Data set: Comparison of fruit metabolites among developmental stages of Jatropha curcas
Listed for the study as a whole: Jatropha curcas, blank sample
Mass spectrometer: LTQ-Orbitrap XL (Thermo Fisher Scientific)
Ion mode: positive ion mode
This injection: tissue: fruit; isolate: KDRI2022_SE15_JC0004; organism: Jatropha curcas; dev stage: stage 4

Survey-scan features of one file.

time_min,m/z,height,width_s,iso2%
36.81,527.147,5.8e4,10,-
36.84,253.073,3.1e5,11,-
36.84,254.083,1.0e5,13,-
36.84,861.361,6.1e4,11,-
36.86,253.099,2.3e5,13,-
36.86,253.108,8.3e4,13,-
36.86,534.937,5.6e4,16,-
36.89,469.280,8.9e4,8,-
36.89,541.616,8.1e4,9,-
36.89,504.317,7.7e4,11,-
36.89,325.238,4.4e4,9,-
36.96,767.476,3.5e5,15,14
36.96,384.255,9.1e4,17,-
36.96,767.589,7.7e4,10,-
36.96,404.232,6.4e4,20,-
36.99,794.463,2.2e5,15,-
36.99,768.471,1.7e5,12,-
36.99,1169.726,1.4e5,9,-
36.99,749.485,9.9e4,11,-
36.99,750.492,9.9e4,14,-
36.99,396.235,9.6e4,17,-
36.99,1177.712,8.5e4,12,-
36.99,1001.677,7.9e4,15,-
36.99,1161.737,7.1e4,11,-
36.99,410.712,5.6e4,17,-
37.01,786.477,4.7e5,14,-
37.01,411.215,3.9e5,18,-
37.01,798.546,2.7e5,14,10
37.01,778.488,1.5e5,12,-
37.01,868.588,6.5e4,11,-
37.01,1142.535,5.3e4,12,-
37.01,170.445,5.1e4,9,-
37.01,1150.753,5.1e4,8,-
37.01,636.388,5.0e4,8,-
37.04,767.434,1.4e5,12,-
37.04,1375.779,1.4e5,15,27
37.04,767.579,1.1e5,14,-
37.04,768.434,6.7e4,12,-
37.04,767.377,5.4e4,12,-
37.04,854.572,5.4e4,11,-
37.04,767.636,5.3e4,11,-
37.04,767.361,5.2e4,11,-
37.04,384.757,4.7e4,12,-
37.06,395.240,2.7e5,19,-
37.06,1193.665,1.7e5,17,-
37.06,767.549,1.2e5,15,30
37.06,779.492,7.5e4,12,-
37.06,1002.680,5.4e4,12,-
37.09,749.491,6.6e4,14,-
37.09,1144.531,5.2e4,8,-
37.12,515.322,1.5e5,11,-
37.14,694.401,3.9e5,10,6
37.14,677.375,1.9e5,10,-
37.14,353.269,1.9e5,11,-
37.14,699.357,8.2e4,10,-
37.14,659.364,5.3e4,10,-
37.17,1118.724,1.3e5,942,-
37.17,235.185,1.0e5,30,-
37.17,235.175,7.6e4,37,-
37.20,1146.754,8.5e4,126,-
37.20,235.174,6.9e4,13,-
37.28,435.251,1.7e5,62,-
37.28,293.211,1.4e5,12,-
37.28,311.222,8.3e4,18,-
37.32,294.264,3.8e5,79,-
37.32,417.240,5.8e4,57,-
37.34,280.248,6.1e4,83,-
37.41,271.188,1.9e5,132,-
37.47,504.317,5.9e4,13,-
37.50,325.237,4.6e4,11,-
37.63,465.261,7.2e4,32,-
37.63,483.272,6.9e4,32,-
37.75,496.340,5.4e4,39,-
37.82,292.248,7.1e4,15,-
37.82,247.190,6.0e4,15,-
37.85,235.187,6.0e4,15,-
37.85,264.217,5.7e4,15,-
37.94,534.936,6.6e4,11,-
37.97,235.175,1.0e5,36,-
37.97,235.185,1.0e5,75,-
38.00,295.227,5.4e4,19,-
38.03,171.149,1.9e5,242,-
38.13,177.055,6.1e4,11,-
38.16,223.096,6.6e4,15,-
38.29,535.271,5.1e4,13,-
38.29,713.259,4.3e4,15,-
38.32,1140.656,1.2e5,568,-
38.38,520.267,3.0e5,13,4
38.44,172.170,4.5e4,15,-
38.47,327.008,1.1e5,17,94
38.57,679.390,1.3e5,11,-
38.57,476.277,1.2e5,13,-
38.57,499.327,4.6e4,13,-
38.60,696.417,1.7e5,11,7
38.60,701.372,5.3e4,11,-
38.60,661.380,4.9e4,11,-
38.60,1141.658,4.7e4,221,-
38.60,355.284,4.5e4,9,-
38.84,104.107,6.1e4,13,-
38.97,359.076,6.9e4,11,-
38.97,295.227,5.7e4,11,-
39.03,612.314,1.3e5,13,-
39.03,335.258,1.2e5,13,-
39.03,617.270,9.1e4,15,-
39.07,577.277,1.6e5,15,10
39.13,867.372,9.1e4,9,14
39.13,649.385,6.5e4,15,-
39.13,526.291,4.5e4,19,-
39.16,432.238,4.2e5,11,-
39.16,453.167,3.8e5,15,8
39.16,437.193,2.1e5,13,-
39.16,446.254,2.0e5,15,-
39.16,473.264,9.1e4,15,-
39.16,790.243,4.5e4,15,97
39.25,506.332,8.3e4,11,-
39.25,471.295,7.5e4,11,-
39.34,696.417,6.1e4,9,-
39.47,235.187,7.1e4,17,-
39.47,469.354,6.4e4,333,-
39.47,821.406,6.4e4,94,-
39.56,293.211,1.2e5,13,-
39.56,311.221,5.3e4,11,-
39.66,534.936,5.2e4,11,-
39.84,235.185,8.6e4,50,-
39.87,506.332,5.5e4,11,-
40.09,343.266,1.5e5,31,-
40.09,315.195,4.7e4,11,-
40.18,451.755,1.3e5,12,-
40.18,235.175,6.5e4,57,-
40.18,459.741,6.3e4,12,-
40.18,443.766,5.4e4,12,-
40.18,129.127,5.1e4,14,-
40.21,902.512,2.2e5,14,7
40.21,909.614,1.4e5,12,-
40.30,672.417,4.6e4,11,-
40.33,288.253,1.8e5,13,-
40.36,330.337,7.9e4,38,-
40.45,551.352,1.3e5,656,-
40.45,546.613,6.2e4,514,-
40.45,556.607,4.3e4,15,-
40.52,500.275,5.6e4,13,-
40.63,235.187,5.6e4,34,-
40.67,540.306,4.8e4,11,-
40.70,235.185,1.1e5,41,-
40.70,235.175,7.3e4,34,-
40.73,102.128,2.2e5,83,-
40.79,277.138,1.2e5,12,-
40.79,269.149,5.0e4,12,-
40.79,1123.595,4.3e4,13,-
40.82,553.277,3.6e5,12,7
40.82,515.321,3.1e5,12,6
40.82,335.258,1.3e5,12,-
40.82,1051.618,1.1e5,10,27
40.82,1046.663,8.6e4,10,25
40.82,285.124,6.9e4,12,-
40.82,261.221,6.8e4,12,-
40.82,1067.573,6.5e4,12,-
40.98,217.180,4.8e4,13,-
41.01,199.169,4.8e4,15,-
41.07,819.416,8.9e4,572,-
41.11,235.185,9.3e4,121,-
41.11,1119.727,9.3e4,949,-
41.17,551.853,9.5e4,614,-
41.23,756.554,8.0e4,572,-
41.23,535.270,5.8e4,43,-
41.29,821.406,4.8e4,30,-
41.35,478.293,2.3e5,13,-
41.39,332.279,7.8e4,13,-
41.42,354.261,4.9e4,13,-
41.45,532.348,4.8e5,13,5
41.45,353.268,3.6e5,11,-
41.45,537.303,2.8e5,11,-
41.45,515.321,1.9e5,11,-
41.45,553.277,1.4e5,11,-
41.45,497.311,6.7e4,13,-
41.45,288.253,6.7e4,13,-
41.45,223.064,5.9e4,11,-
41.48,522.282,4.1e5,17,4
41.60,518.324,1.3e5,19,-
41.60,235.175,7.6e4,54,-
41.60,487.297,5.2e4,41,-
41.63,315.193,5.1e4,11,-
41.72,170.096,1.1e5,26,-
41.72,579.283,5.9e4,15,-
41.82,277.216,4.7e5,11,-
41.88,381.243,5.3e4,24,-
41.91,112.087,9.6e4,558,-
41.97,341.251,9.3e4,41,-
42.03,811.919,3.6e5,857,-
42.03,812.420,9.7e4,759,-
42.03,235.187,6.8e4,35,-
42.06,102.128,1.8e5,78,-
42.19,534.936,6.8e4,13,-
42.28,104.107,6.2e4,11,-
42.28,293.211,5.5e4,15,-
42.44,235.175,8.0e4,37,-
42.44,834.407,6.5e4,616,-
42.47,485.287,2.0e5,35,-
42.47,313.274,6.5e4,35,-
42.53,467.277,8.6e4,35,-
42.53,507.269,5.2e4,33,-
42.59,235.175,8.3e4,41,-
42.69,834.909,5.5e4,622,-
42.84,619.285,6.6e4,19,-
42.87,614.330,8.0e4,17,-
42.90,597.303,2.8e5,19,5
42.90,579.293,9.6e4,21,-
42.90,337.274,6.1e4,15,-
42.93,747.517,5.5e4,518,-
43.06,535.271,5.4e4,15,-
43.28,235.187,4.8e4,19,-
43.31,235.186,8.2e4,86,-
43.31,235.175,7.7e4,26,-
43.34,821.908,5.2e4,326,-
43.43,534.364,2.6e5,13,4
43.43,499.326,1.9e5,13,-
43.43,539.319,1.5e5,13,6
43.43,355.284,1.3e5,11,-
43.46,555.293,8.8e4,13,-
43.46,517.337,5.1e4,13,-
43.49,315.193,6.3e4,13,-
43.52,293.211,3.7e5,11,-
43.52,579.535,4.4e4,397,-
43.52,275.200,4.4e4,15,-
43.74,104.107,5.6e4,19,-
43.77,575.503,4.3e4,444,-
43.90,764.544,4.9e4,384,-
43.93,171.149,1.6e5,225,-
44.02,535.271,4.8e4,15,-
44.05,279.232,8.3e4,11,-
44.14,534.364,6.1e4,13,-
44.14,327.078,5.5e4,13,-
44.18,235.185,1.1e5,35,-
44.21,454.293,1.2e5,17,-
44.21,235.176,6.3e4,26,-
44.39,200.201,4.3e4,13,-
44.42,104.107,5.4e4,11,-
44.45,545.944,1.6e5,792,-
44.61,244.191,7.8e4,69,-
44.70,235.175,8.3e4,91,-
44.77,235.186,8.9e4,26,-
44.86,534.937,6.2e4,28,-
44.92,423.311,1.7e5,15,-
44.95,541.281,4.7e5,832,-
44.95,463.303,5.8e4,15,-
45.05,546.278,1.3e5,782,-
45.17,542.322,6.1e4,30,-
45.17,235.169,4.3e4,13,-
45.20,235.175,9.0e4,11,-
45.20,235.171,4.7e4,32,-
45.23,535.271,4.5e4,41,-
45.36,358.368,9.6e4,73,-
45.45,686.484,1.5e5,576,4
45.45,541.949,4.4e4,93,-
45.48,786.601,3.0e5,584,-
45.48,715.528,8.3e4,404,-
45.48,104.107,4.2e4,13,-
45.61,235.175,8.2e4,37,-
45.67,295.227,1.3e5,11,-
45.70,685.481,3.7e5,603,-
45.79,235.175,5.8e4,30,-
45.89,389.112,4.5e4,11,-
45.95,316.285,6.5e4,15,-
45.98,235.176,7.5e4,30,-
46.10,235.188,4.8e4,13,-
46.20,343.266,5.5e4,35,-
46.29,261.170,8.7e4,13,-
46.32,541.615,1.6e5,698,-
46.32,535.271,5.9e4,17,-
46.32,253.086,5.8e4,17,-
46.66,235.175,8.3e4,54,-
46.69,235.184,1.1e5,48,-
46.69,393.240,6.6e4,58,-
47.00,415.449,5.5e4,76,-
47.00,378.043,4.7e4,125,-
47.07,279.159,1.7e5,22,-
47.07,205.086,4.5e4,13,-
47.28,384.347,4.5e4,45,-
47.38,335.258,3.1e5,39,3
47.38,450.262,2.8e5,35,-
47.38,455.217,1.6e5,39,-
47.38,865.464,1.2e5,22,-
47.38,1026.530,6.8e4,30,-
47.38,261.221,5.1e4,39,-
47.38,1117.710,4.2e4,32,-
47.41,415.225,1.8e5,28,-
47.41,471.191,8.1e4,35,-
47.41,236.165,5.0e4,13,-
47.44,1027.533,4.6e4,28,-
47.47,520.340,9.5e4,48,-
47.47,866.467,5.6e4,24,-
47.47,887.446,4.6e4,24,-
47.53,235.185,8.7e4,60,-
47.62,235.175,7.7e4,15,-
47.65,349.274,3.0e5,22,-
47.72,353.269,3.2e5,13,-
47.72,707.463,2.0e5,303,-
47.72,647.543,4.9e4,11,-
47.72,959.829,4.7e4,11,-
47.90,534.937,5.3e4,19,-
48.12,235.175,1.0e5,41,-
48.15,226.159,1.1e5,13,-
48.37,235.176,1.0e5,37,-
48.37,353.269,6.6e4,13,-
48.40,378.043,5.6e4,58,-
48.40,378.046,5.4e4,9,-
48.40,704.514,4.5e4,209,-
48.52,534.937,6.3e4,69,-
48.61,391.285,3.0e5,54,3
48.74,235.174,6.3e4,17,-
48.95,235.175,8.1e4,37,-
48.95,235.187,5.8e4,17,-
48.99,702.507,4.4e5,453,-
48.99,327.271,1.3e5,523,-
48.99,723.437,1.2e5,310,9
48.99,732.555,9.5e4,339,-
49.39,378.045,4.3e4,22,-
49.57,235.175,1.0e5,45,-
49.60,378.044,4.5e4,33,-
49.67,324.290,4.6e4,13,-
50.01,228.232,8.9e4,17,-
50.20,235.175,8.6e4,93,-
50.20,730.539,5.7e4,106,-
50.23,337.274,1.2e5,11,-
50.23,961.844,1.0e5,11,24
50.23,355.285,7.8e4,11,-
50.23,649.559,6.2e4,11,-
50.38,432.238,5.2e4,312,-
50.44,643.588,1.1e5,211,8
50.44,625.276,8.8e4,1187,-
50.47,1014.794,1.8e5,20,20
50.47,997.767,1.1e5,29,20
50.47,607.265,7.0e4,1186,-
50.47,1310.053,5.9e4,16,57
50.47,937.863,5.8e4,13,18
50.50,573.488,1.2e5,699,-
50.53,378.043,5.7e4,35,-
50.56,235.185,1.1e5,57,-
50.59,468.390,5.9e4,13,-
50.62,608.296,2.3e5,27,-
50.71,424.364,6.1e4,14,-
50.74,609.297,5.2e4,14,-
50.83,102.092,4.0e5,12,-
50.83,235.186,1.2e5,62,-
50.83,235.176,1.1e5,45,-
50.83,380.337,5.5e4,16,-
50.86,363.311,5.7e4,12,-
50.95,171.149,1.5e5,255,-
50.98,1081.612,5.7e4,138,-
50.98,336.311,4.8e4,12,-
51.09,102.092,4.2e5,12,-
51.18,338.332,5.1e4,29,-
51.23,693.379,9.7e4,10,10
51.26,650.627,6.7e4,43,-
51.29,675.677,7.2e4,28,11
51.29,962.913,4.5e4,49,-
51.32,310.311,4.5e5,35,2
51.37,338.352,6.1e4,25,-
51.40,338.350,6.8e4,42,-
51.40,338.333,6.8e4,15,-
51.54,378.043,4.9e4,32,-
51.54,438.379,4.6e4,36,-
51.56,170.097,1.2e5,407,-
51.59,235.175,1.1e5,58,-
51.62,336.327,5.8e4,22,-
51.65,344.316,5.8e4,17,-
51.70,102.092,3.5e5,56,-
51.79,235.190,5.5e4,39,-
51.91,280.264,2.5e5,14,-
51.91,235.185,1.1e5,27,-
51.91,378.042,6.1e4,14,-
51.99,284.295,4.7e5,37,-
52.02,526.432,4.2e4,72,-
52.05,1287.174,7.5e4,405,-
52.08,700.600,1.2e5,405,-
52.20,235.175,1.2e5,13,-
52.20,235.186,1.2e5,33,-
52.20,376.028,4.3e4,30,-
52.23,666.605,6.0e4,260,-
52.26,171.150,1.8e5,266,-
52.29,352.321,4.5e4,18,-
52.35,336.327,2.5e5,18,-
52.38,460.270,5.8e4,313,-
52.41,773.616,4.6e4,339,-
52.44,1286.171,7.7e4,401,-
52.50,685.636,1.1e5,388,-
52.50,554.177,4.2e4,11,29
52.59,607.292,6.6e4,22,-
52.59,280.264,5.4e4,18,-
52.65,235.185,1.2e5,34,-
52.65,235.175,1.1e5,15,-
52.65,376.027,4.3e4,31,-
52.78,699.597,2.6e5,397,-
52.93,102.092,2.4e5,26,-
53.02,235.185,1.9e5,19,-
53.02,235.176,1.2e5,38,-
53.02,311.995,6.5e4,344,-
53.02,376.047,5.4e4,48,-
53.06,235.175,1.1e5,28,-
53.09,235.170,4.8e4,43,-
